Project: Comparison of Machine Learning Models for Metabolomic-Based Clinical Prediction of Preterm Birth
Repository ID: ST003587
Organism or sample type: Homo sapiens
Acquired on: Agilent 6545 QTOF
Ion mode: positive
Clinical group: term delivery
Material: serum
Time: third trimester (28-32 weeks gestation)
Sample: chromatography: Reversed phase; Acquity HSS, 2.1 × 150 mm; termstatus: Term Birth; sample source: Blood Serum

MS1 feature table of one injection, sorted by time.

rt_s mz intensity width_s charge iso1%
543 578.361 7.4e2 12 - -
543 542.326 6.6e2 5 - -
543 233.590 6.3e2 4 - -
543 176.143 3.3e3 5 - -
544 476.294 1.4e3 12 - -
544 239.161 2.5e3 4 - -
544 247.166 1.8e3 5 - -
544 359.218 2.1e3 5 - -
545 121.089 6.5e2 6 - -
545 454.783 7.4e2 13 - -
545 476.796 7.2e2 13 - -
546 198.185 1.1e3 3 - -
546 219.136 9.0e2 7 - -
546 220.167 7.4e2 3 - -
546 519.348 5.0e3 10 1 23
546 122.096 1.1e3 10 - -
547 451.803 7.0e2 11 2 37
547 333.166 7.3e2 5 - -
547 241.119 7.5e2 4 - -
547 196.591 6.6e2 3 - -
548 274.179 4.9e3 3 1 18
548 190.159 2.8e3 6 1 14
548 454.281 1.9e3 12 - -
548 373.197 9.9e2 4 - -
548 556.349 8.4e2 12 - -
548 197.593 1.1e3 4 2 30
548 516.304 9.0e2 4 - -
548 329.171 6.7e2 5 - -
549 323.158 1.8e3 4 1 15
549 307.223 1.1e3 7 - -
549 266.639 1.0e3 4 - -
549 514.393 6.4e2 11 - -
549 494.323 2.9e3 4 1 23
549 278.638 1.5e3 4 - -
549 276.195 1.2e3 4 - -
549 292.190 7.6e2 6 - -
549 432.770 9.5e2 13 2 37
550 518.322 4.8e3 4 - -
550 540.304 1.2e3 4 1 28
550 275.161 8.9e2 9 - -
550 303.192 1.3e3 5 1 25
550 429.790 6.5e2 9 - -
550 423.233 1.3e3 4 - -
551 335.161 4.0e3 4 1 20
551 425.213 2.2e3 4 1 20
551 432.268 2.2e3 12 - -
551 476.326 9.7e2 10 - -
551 564.304 1.5e3 4 1 33
551 259.166 8.1e2 11 - -
551 534.335 7.1e2 14 2 66
551 425.248 7.1e2 5 - -
551 153.573 6.2e2 5 - -
552 290.638 1.7e3 3 2 31
552 495.189 1.5e3 4 1 28
553 483.225 1.1e3 4 - -
553 512.216 7.7e2 3 - -
553 242.116 3.7e3 4 2 24
553 365.171 1.5e3 5 1 27
553 191.179 1.2e3 4 - -
553 332.278 1.0e3 3 - -
554 445.278 3.7e3 3 1 26
554 235.166 2.5e3 6 - -
554 410.255 2.2e3 13 2 43
554 427.267 1.5e3 3 1 22
554 462.304 7.8e2 4 - -
554 293.208 4.1e3 4 1 16
554 489.242 9.8e2 4 1 34
554 249.145 9.5e2 4 - -
554 797.521 6.8e2 12 - -
554 319.187 8.9e2 5 - -
555 306.263 3.9e3 3 1 16
555 397.255 2.3e3 4 1 23
555 511.286 1.5e3 5 1 31
556 311.218 4.3e3 4 1 18
556 388.242 1.9e3 14 - -
556 512.323 7.2e2 14 - -
557 753.495 1.4e3 11 - -
557 208.167 6.9e2 4 - -
557 186.185 5.1e3 4 1 12
557 227.200 2.0e3 4 1 17
557 265.178 9.4e2 5 - -
557 571.354 6.8e2 12 - -
558 381.260 2.5e3 5 1 20
558 310.200 2.1e3 4 - -
558 305.207 1.1e3 5 - -
558 313.200 8.7e2 4 - -
558 490.309 6.3e2 18 - -
558 295.189 1.9e3 4 - -
558 279.098 1.4e3 4 - -
558 317.169 9.5e2 5 - -
558 330.224 9.4e2 3 - -
558 148.580 9.4e2 3 - -
558 388.743 8.7e2 10 2 31
559 679.458 4.1e3 8 - -
559 325.197 3.2e3 4 - -
559 199.169 1.3e3 4 - -
559 111.116 1.2e3 3 - -
559 351.155 9.1e2 5 - -
559 239.161 1.0e3 4 - -
559 358.257 8.8e2 4 - -
